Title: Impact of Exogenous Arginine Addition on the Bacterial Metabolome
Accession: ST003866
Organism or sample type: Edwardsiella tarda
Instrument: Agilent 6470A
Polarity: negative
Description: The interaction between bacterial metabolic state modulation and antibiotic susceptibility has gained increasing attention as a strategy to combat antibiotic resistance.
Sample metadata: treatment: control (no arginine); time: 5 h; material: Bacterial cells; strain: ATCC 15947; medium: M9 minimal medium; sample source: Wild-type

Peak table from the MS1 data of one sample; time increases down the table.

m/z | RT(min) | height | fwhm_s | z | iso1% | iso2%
431.337 | 11.38 | 9.6e5 | 4 | - | - | -
488.894 | 11.39 | 6.6e5 | 12 | - | - | -
226.965 | 11.41 | 4.1e6 | 36 | 1 | 14 | -
112.963 | 11.41 | 7.6e5 | 11 | - | - | -
298.942 | 11.42 | 1.5e6 | 96 | - | - | -
436.877 | 11.42 | 1.1e6 | 19 | - | - | -
352.920 | 11.42 | 8.3e5 | 20 | - | - | -
560.886 | 11.42 | 7.7e5 | 18 | - | - | -
420.906 | 11.42 | 7.5e5 | 15 | - | - | -
379.921 | 11.43 | 1.4e6 | 23 | - | - | -
572.851 | 11.43 | 6.9e5 | 28 | - | - | -
144.998 | 11.45 | 1.0e6 | 37 | - | - | -
228.963 | 11.45 | 6.7e5 | 29 | - | - | -
380.923 | 11.45 | 6.0e5 | 19 | - | - | -
644.851 | 11.47 | 3.4e6 | 16 | 1 | 12 | -
492.898 | 11.47 | 1.2e6 | 21 | 1 | 24 | -
464.863 | 11.47 | 1.2e6 | 19 | - | - | -
780.827 | 11.47 | 1.0e6 | 11 | - | - | -
482.877 | 11.47 | 8.8e5 | 24 | - | - | -
579.225 | 11.47 | 8.8e5 | 9 | - | - | -
504.864 | 11.47 | 8.2e5 | 27 | - | - | -
532.850 | 11.47 | 6.5e5 | 16 | - | - | -
312.935 | 11.47 | 5.6e5 | 34 | - | - | -
712.839 | 11.48 | 1.8e6 | 14 | 1 | 14 | -
506.288 | 11.48 | 1.1e6 | 36 | - | - | -
284.931 | 11.48 | 7.6e5 | 27 | - | - | -
550.864 | 11.48 | 6.2e5 | 23 | - | - | -
634.822 | 11.48 | 5.7e5 | 24 | - | - | -
130.949 | 11.51 | 7.5e5 | 11 | - | - | -
174.997 | 11.52 | 1.5e6 | 8 | - | - | -
414.546 | 11.52 | 6.7e5 | 17 | - | - | -
115.915 | 11.52 | 6.4e5 | 18 | - | - | -
431.337 | 11.53 | 4.2e6 | 5 | 1 | 26 | -
174.948 | 11.53 | 1.3e6 | 11 | - | - | -
403.555 | 11.54 | 4.2e6 | 24 | 2 | 28 | -
774.810 | 11.54 | 1.4e6 | 16 | - | - | -
622.857 | 11.54 | 6.9e5 | 22 | - | - | -
842.797 | 11.54 | 6.9e5 | 13 | - | - | -
314.923 | 11.54 | 5.4e5 | 33 | - | - | -
638.834 | 11.55 | 5.2e6 | 21 | 1 | 14 | -
706.822 | 11.55 | 2.6e6 | 20 | 1 | 18 | -
424.911 | 11.55 | 1.9e6 | 25 | - | - | -
130.970 | 11.55 | 8.0e5 | 13 | - | - | -
577.867 | 11.55 | 7.7e5 | 16 | - | - | -
836.781 | 11.55 | 7.7e5 | 19 | - | - | -
174.912 | 11.56 | 1.6e6 | 13 | - | - | -
291.906 | 11.58 | 8.5e5 | 16 | - | - | -
612.834 | 11.58 | 7.1e5 | 25 | - | - | -
445.531 | 11.58 | 6.0e5 | 21 | 2 | 50 | -
356.923 | 11.59 | 2.1e6 | 30 | 1 | 19 | -
174.999 | 11.59 | 1.8e6 | 10 | - | - | -
441.892 | 11.59 | 1.6e6 | 27 | - | - | -
414.889 | 11.59 | 1.5e6 | 29 | - | - | -
486.881 | 11.59 | 1.2e6 | 28 | - | - | -
509.879 | 11.59 | 1.1e6 | 23 | - | - | -
554.869 | 11.59 | 1.1e6 | 24 | - | - | -
633.197 | 11.59 | 7.4e5 | 32 | - | - | -
511.303 | 11.59 | 5.9e5 | 10 | - | - | -
174.972 | 11.59 | 5.9e5 | 10 | - | - | -
174.940 | 11.59 | 5.4e5 | 16 | - | - | -
768.793 | 11.60 | 1.3e6 | 19 | - | - | -
373.904 | 11.62 | 1.6e6 | 29 | - | - | -
174.946 | 11.62 | 1.1e6 | 24 | - | - | -
660.461 | 11.62 | 8.9e5 | 8 | 1 | 36 | -
476.859 | 11.62 | 8.8e5 | 25 | - | - | -
444.881 | 11.62 | 8.1e5 | 24 | - | - | -
526.833 | 11.62 | 7.7e5 | 22 | - | - | -
259.872 | 11.62 | 6.8e5 | 18 | - | - | -
506.850 | 11.62 | 5.6e5 | 18 | - | - | -
632.817 | 11.63 | 2.2e6 | 23 | 1 | 15 | -
700.805 | 11.63 | 1.9e6 | 19 | - | - | -
565.209 | 11.63 | 1.7e6 | 33 | - | - | -
592.363 | 11.63 | 9.6e5 | 24 | 2 | 53 | -
544.847 | 11.63 | 8.8e5 | 25 | - | - | -
115.897 | 11.63 | 8.8e5 | 22 | - | - | -
408.873 | 11.63 | 6.4e5 | 27 | - | - | -
130.916 | 11.63 | 5.9e5 | 7 | - | - | -
174.996 | 11.68 | 1.6e6 | 17 | - | - | -
174.952 | 11.69 | 4.4e6 | 9 | - | - | -
161.947 | 11.69 | 3.5e6 | 23 | - | - | -
418.894 | 11.70 | 1.5e6 | 27 | - | - | -
346.902 | 11.70 | 1.1e6 | 28 | - | - | -
485.265 | 11.72 | 1.1e6 | 13 | 2 | 55 | -
278.914 | 11.73 | 1.7e6 | 30 | - | - | -
472.257 | 11.74 | 2.7e6 | 14 | 2 | 49 | -
492.273 | 11.74 | 2.0e6 | 21 | 2 | 35 | -
945.524 | 11.74 | 9.2e5 | 15 | 1 | 54 | -
505.280 | 11.74 | 9.0e5 | 18 | - | - | -
438.863 | 11.74 | 5.9e5 | 22 | - | - | -
174.913 | 11.76 | 1.8e6 | 17 | - | - | -
631.434 | 11.76 | 5.5e5 | 24 | - | - | -
659.466 | 11.80 | 6.5e5 | 14 | - | - | -
231.931 | 11.81 | 5.3e6 | 2 | - | - | -
326.903 | 11.81 | 4.8e6 | 13 | - | - | -
394.890 | 11.81 | 4.8e6 | 10 | - | - | -
456.861 | 11.81 | 4.0e6 | 16 | 1 | 9 | -
524.848 | 11.81 | 2.1e6 | 17 | - | - | -
586.819 | 11.81 | 2.0e6 | 16 | - | - | -
103.919 | 11.81 | 2.0e6 | 4 | - | - | -
188.932 | 11.81 | 1.7e6 | 11 | - | - | -
